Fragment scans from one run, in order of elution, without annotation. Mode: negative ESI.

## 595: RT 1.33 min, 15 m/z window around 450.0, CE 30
61.763; 55
69.383; 51
83.258; 53
85.063; 55
88.581; 65
146.960; 100
153.120; 62
170.261; 65
374.265; 62
380.602; 66

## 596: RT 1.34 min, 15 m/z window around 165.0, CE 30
68.995; 3
94.980; 1
102.987; 14
103.989; 2
104.986; 3
108.937; 3
115.075; 4
116.927; 5
118.965; 3
121.029; 1
125.872; 1
126.880; 3
128.877; 1
130.982; 16
131.984; 3
132.867; 4
132.980; 5
134.865; 4
136.862; 2
136.931; 18
138.928; 6
154.946; 10
157.861; 1
158.846; 3
159.065; 2
159.844; 1
160.841; 92
161.841; 3
162.838; 100
163.839; 9
164.835; 35
164.926; 1

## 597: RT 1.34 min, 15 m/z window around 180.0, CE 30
76.969; 1
90.970; 2
90.997; 8
118.965; 52
122.958; 1
125.096; 1
134.987; 14
138.963; 3
141.867; 4
143.864; 2
144.870; 2
146.867; 1
146.960; 100
147.963; 3
148.965; 1
150.953; 3
154.946; 13
154.958; 2
155.946; 1
156.942; 2
159.877; 1
164.047; 1
172.829; 3
172.957; 2
174.827; 2
174.955; 6
178.977; 2
179.840; 1

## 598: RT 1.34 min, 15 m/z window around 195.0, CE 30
59.012; 3
61.987; 4
84.451; 2
87.923; 2
102.054; 2
102.947; 6
104.993; 2
125.095; 2
128.034; 2
135.044; 2
138.964; 2
139.112; 5
141.867; 3
143.864; 4
146.985; 2
148.983; 4
150.914; 24
153.913; 3
154.959; 7
156.955; 2
158.189; 2
158.846; 7
159.878; 2
160.841; 100
161.875; 2
162.838; 97
163.839; 3
164.835; 37
166.833; 3
166.909; 3
168.926; 7
170.937; 5
172.886; 2
180.956; 2
182.905; 2
182.954; 5

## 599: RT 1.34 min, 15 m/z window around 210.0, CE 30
52.006; 4
62.545; 5
79.956; 7
91.761; 6
109.548; 5
110.196; 5
118.966; 7
118.992; 6
120.961; 6
125.872; 21
127.869; 7
134.959; 12
138.963; 11
144.008; 26
146.959; 6
150.915; 9
151.115; 5
152.970; 19
154.968; 6
157.862; 15
158.949; 8
159.859; 10
162.954; 12
177.902; 15
180.965; 100
181.966; 22
182.962; 18
186.914; 12
204.030; 12
207.012; 22
208.960; 6

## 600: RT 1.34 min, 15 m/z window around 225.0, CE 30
58.209; 5
71.753; 5
96.975; 6
99.680; 5
117.055; 13
138.963; 56
140.959; 8
154.959; 29
156.954; 13
164.927; 6
166.959; 13
167.143; 15
178.933; 23
180.955; 7
182.954; 100
183.782; 5
184.876; 49
184.949; 32
185.875; 14
186.873; 16
190.986; 6
196.943; 73
198.938; 10
202.886; 45
204.884; 9
210.949; 21
211.134; 22
219.846; 23
221.843; 17

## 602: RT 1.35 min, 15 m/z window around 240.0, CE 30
56.553; 7
57.593; 7
69.139; 8
79.956; 17
85.028; 9
87.007; 33
91.756; 12
102.448; 8
116.928; 19
117.054; 33
126.545; 7
133.703; 8
146.961; 15
146.986; 12
150.914; 100
154.130; 8
166.909; 13
166.924; 8
168.925; 36
180.956; 19
182.904; 9
182.951; 13
183.914; 11
186.992; 25
194.906; 15
194.927; 23
198.990; 10
200.961; 9
205.002; 12
212.915; 30
212.938; 22
214.913; 15
216.909; 12
219.018; 16
225.150; 12
226.877; 17

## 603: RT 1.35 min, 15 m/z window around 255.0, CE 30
54.730; 3
60.856; 3
84.666; 3
91.761; 4
102.987; 5
117.054; 4
119.016; 11
121.279; 3
122.949; 4
126.903; 3
128.791; 4
131.620; 3
134.143; 4
134.942; 4
138.964; 5
144.825; 4
146.959; 5
174.956; 6
174.974; 7
199.048; 3
202.970; 6
210.905; 15
210.949; 7
212.900; 18
214.926; 8
217.849; 6
219.845; 100
220.845; 5
220.980; 12
221.842; 55
222.843; 4
223.841; 10
228.959; 5
238.899; 14
248.975; 8
255.233; 17

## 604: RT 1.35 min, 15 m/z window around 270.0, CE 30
56.081; 14
78.147; 18
79.046; 19
82.019; 17
118.965; 30
119.016; 26
138.927; 32
146.960; 84
154.959; 21
164.927; 24
174.956; 42
180.955; 100
182.972; 30
185.234; 20
190.855; 20
214.926; 21
226.961; 41
242.832; 19
244.971; 20

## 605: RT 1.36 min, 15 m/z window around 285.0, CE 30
50.526; 15
89.023; 16
116.855; 16
120.961; 53
130.983; 61
136.590; 15
146.960; 100
148.956; 38
150.915; 22
158.978; 34
174.955; 69
193.771; 17
214.926; 77
216.923; 53
226.877; 60
228.927; 23
230.924; 25
232.937; 22
234.932; 23
234.975; 17
277.422; 20

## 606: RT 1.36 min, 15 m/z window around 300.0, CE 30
54.912; 3
61.705; 4
91.756; 8
99.535; 4
100.118; 4
108.922; 4
109.352; 4
118.965; 15
122.684; 5
136.932; 6
136.958; 5
146.960; 100
155.387; 4
164.926; 9
167.873; 4
174.955; 77
184.876; 7
200.642; 4
202.887; 7
214.926; 61
216.943; 9
232.937; 7
260.932; 17
263.853; 6
270.963; 7
278.943; 16
299.095; 8

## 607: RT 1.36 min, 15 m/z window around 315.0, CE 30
52.414; 19
119.654; 23
146.960; 100
174.955; 48
219.845; 23
220.757; 22
221.842; 23
230.643; 21
231.864; 26
236.909; 29
290.877; 46

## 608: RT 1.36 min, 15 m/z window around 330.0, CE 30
51.021; 45
52.754; 44
56.047; 49
63.247; 48
77.069; 51
87.721; 51
103.014; 53
134.028; 53
146.961; 100
224.883; 73

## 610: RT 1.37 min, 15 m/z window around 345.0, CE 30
67.445; 82
99.515; 81
144.992; 79
174.955; 93
221.184; 90
307.276; 100

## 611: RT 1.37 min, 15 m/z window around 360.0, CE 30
51.041; 53
55.000; 42
98.097; 48
109.273; 48
118.965; 67
146.961; 85
153.784; 53
180.704; 54
188.889; 50
196.665; 53
198.287; 72
274.895; 100
326.904; 86
351.202; 68

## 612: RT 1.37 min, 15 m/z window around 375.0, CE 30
65.616; 33
65.734; 31
91.762; 44
119.016; 34
146.960; 100
174.954; 69
214.926; 54
248.976; 49

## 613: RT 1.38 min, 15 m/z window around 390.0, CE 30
53.089; 79
68.072; 82
87.864; 100
95.789; 88
113.022; 92
115.661; 97
310.960; 97
338.197; 99
390.261; 86

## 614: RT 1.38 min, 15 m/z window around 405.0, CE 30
57.491; 80
63.047; 60
69.632; 73
76.671; 78
81.306; 76
137.445; 73
139.199; 100
141.636; 83
171.072; 86
216.080; 84
218.862; 80
264.912; 83
274.893; 95
346.829; 97

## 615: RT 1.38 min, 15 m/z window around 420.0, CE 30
59.041; 76
61.062; 75
72.111; 76
75.788; 76
137.197; 100
150.897; 91
169.460; 81
185.357; 88
254.789; 86
282.054; 86
306.576; 86
354.860; 84

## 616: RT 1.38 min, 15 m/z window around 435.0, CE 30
53.234; 68
79.037; 81
88.369; 81
93.329; 86
93.967; 85
107.053; 91
116.683; 79
228.725; 100
248.310; 88
296.207; 94
328.820; 98
365.219; 100

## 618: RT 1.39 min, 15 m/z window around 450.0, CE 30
50.465; 69
60.599; 63
75.346; 63
83.994; 72
85.086; 69
100.083; 75
108.434; 90
113.475; 79
156.103; 88
206.712; 90
272.725; 100
367.624; 96

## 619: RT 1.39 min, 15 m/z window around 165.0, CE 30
68.994; 5
76.969; 1
102.987; 12
103.988; 2
104.985; 4
108.936; 2
115.075; 4
116.927; 9
117.927; 1
118.965; 3
126.880; 2
130.982; 14
131.983; 3
132.867; 4
132.980; 5
134.864; 5
136.861; 2
136.931; 14
138.928; 6
142.923; 1
146.961; 1
154.946; 9
155.946; 1
157.862; 1
158.845; 4
159.065; 2
159.845; 1
160.841; 91
161.841; 3
162.838; 100
163.839; 16
164.835; 39
164.926; 1

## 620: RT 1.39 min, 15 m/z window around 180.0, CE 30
90.970; 2
90.997; 8
118.965; 55
119.016; 3
122.958; 2
125.096; 2
134.987; 15
138.963; 3
140.960; 1
141.867; 4
143.864; 2
143.932; 1
144.870; 1
146.868; 1
146.960; 100
147.964; 3
150.953; 4
154.946; 17
155.946; 1
156.942; 4
159.878; 1
168.962; 1
172.830; 4
172.957; 2
174.827; 3
174.955; 5
177.018; 1
177.902; 2
178.977; 2
179.840; 1

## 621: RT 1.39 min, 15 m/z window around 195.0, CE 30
61.987; 7
67.005; 2
82.691; 2
95.469; 2
102.055; 4
102.947; 6
125.737; 2
135.044; 4
135.498; 2
138.963; 3
139.112; 7
139.223; 2
143.176; 2
143.864; 4
146.985; 2
148.983; 5
150.914; 24
154.959; 6
156.954; 2
158.845; 8
160.841; 100
162.838; 87
163.839; 4
164.835; 29
166.832; 3
168.925; 6
170.937; 5
172.886; 2
172.933; 3
182.954; 4
186.799; 3
189.970; 3

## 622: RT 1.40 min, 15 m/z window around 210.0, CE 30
54.037; 4
66.890; 5
79.956; 4
88.951; 5
89.152; 4
116.382; 5
122.387; 4
125.872; 15
127.868; 10
134.959; 11
138.963; 12
142.923; 6
143.049; 10
144.008; 26
144.600; 5
149.058; 5
152.970; 11
157.862; 9
158.949; 8
159.859; 9
162.838; 6
162.954; 7
166.990; 7
168.904; 8
169.999; 6
177.902; 25
180.965; 100
181.965; 14
182.963; 13
186.914; 9
197.991; 8
204.029; 8
207.012; 43

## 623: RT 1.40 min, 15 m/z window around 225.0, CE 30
66.818; 5
76.675; 5
94.980; 8
99.924; 6
117.054; 7
119.016; 30
122.969; 8
138.964; 58
140.959; 21
154.958; 26
156.954; 18
158.892; 6
160.647; 5
166.958; 15
167.143; 20
175.851; 6
178.932; 18
180.955; 21
180.977; 6
182.954; 100
183.138; 6
184.876; 43
184.949; 27
185.875; 15
186.873; 11
187.871; 6
196.943; 75
198.938; 16
202.886; 45
204.883; 10
205.002; 9
210.950; 13
211.134; 19
219.844; 26
221.842; 16
225.003; 7

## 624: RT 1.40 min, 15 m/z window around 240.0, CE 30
58.229; 10
69.937; 12
79.956; 24
86.828; 12
87.007; 44
116.928; 23
117.054; 37
118.899; 18
119.016; 35
138.929; 27
144.008; 17
146.960; 20
150.915; 100
154.483; 11
158.997; 20
168.925; 37
172.868; 27
174.865; 16
177.007; 15
180.954; 20
182.952; 16
186.992; 20
192.940; 19
194.907; 18
194.926; 32
198.990; 13
200.962; 15
205.001; 62
210.950; 34
212.916; 26
212.936; 19
214.913; 18
228.871; 15
232.998; 15
234.919; 15
238.947; 24

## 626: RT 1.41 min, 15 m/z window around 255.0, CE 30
68.091; 5
79.956; 7
99.044; 5
118.965; 6
119.016; 39
122.643; 5
134.942; 8
146.960; 9
148.958; 17
158.950; 6
160.958; 13
174.974; 44
176.953; 10
182.954; 10
184.875; 5
199.174; 5
202.969; 37
210.905; 29
210.948; 5
212.901; 22
214.927; 20
216.921; 5
217.850; 7
219.845; 100
220.845; 11
220.979; 36
221.842; 80
222.843; 6
223.839; 15
228.960; 6
238.900; 16
240.895; 13
248.974; 56
248.997; 5
252.995; 14
255.232; 35

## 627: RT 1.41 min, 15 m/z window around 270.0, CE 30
69.777; 16
73.251; 16
77.352; 17
79.956; 21
83.652; 20
90.267; 18
95.478; 17
105.306; 21
109.943; 19
118.965; 22
119.016; 69
138.928; 20
143.069; 21
143.104; 18
146.960; 98
150.042; 28
152.575; 19
158.978; 23
166.379; 20
174.956; 31
176.968; 60
180.955; 100
184.405; 19
193.806; 20
220.957; 25
223.727; 23

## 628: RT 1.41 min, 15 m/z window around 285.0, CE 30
54.485; 16
61.988; 16
76.920; 16
82.690; 17
83.196; 16
91.761; 28
120.960; 30
130.983; 21
146.960; 72
148.956; 29
158.978; 27
160.841; 26
162.840; 23
164.835; 20
174.955; 78
185.321; 18
214.926; 100
216.922; 51
226.877; 52
228.928; 22
232.940; 23
242.628; 22
254.985; 43
283.265; 31
285.081; 37

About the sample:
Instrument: Thermo Q Exactive Orbitrap
Preparation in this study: His6-tagged bait purified on Ni-NTA magnetic beads, size-exclusion cleanup, ligands released in 80% methanol; C18 reversed-phase LC, Q Exactive Orbitrap, positive and negative full MS 50-1000 m/z at 70,000 resolution.
This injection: run type: standard; method: negative ion mode, C18 reversed phase; material: small molecule standard mixes; pulldowngroup: standards; chromatography: Reversed phase; Thermo Hypersil GOLD aQ C18 (100 x 2.1mm,1.9um)
Dataset: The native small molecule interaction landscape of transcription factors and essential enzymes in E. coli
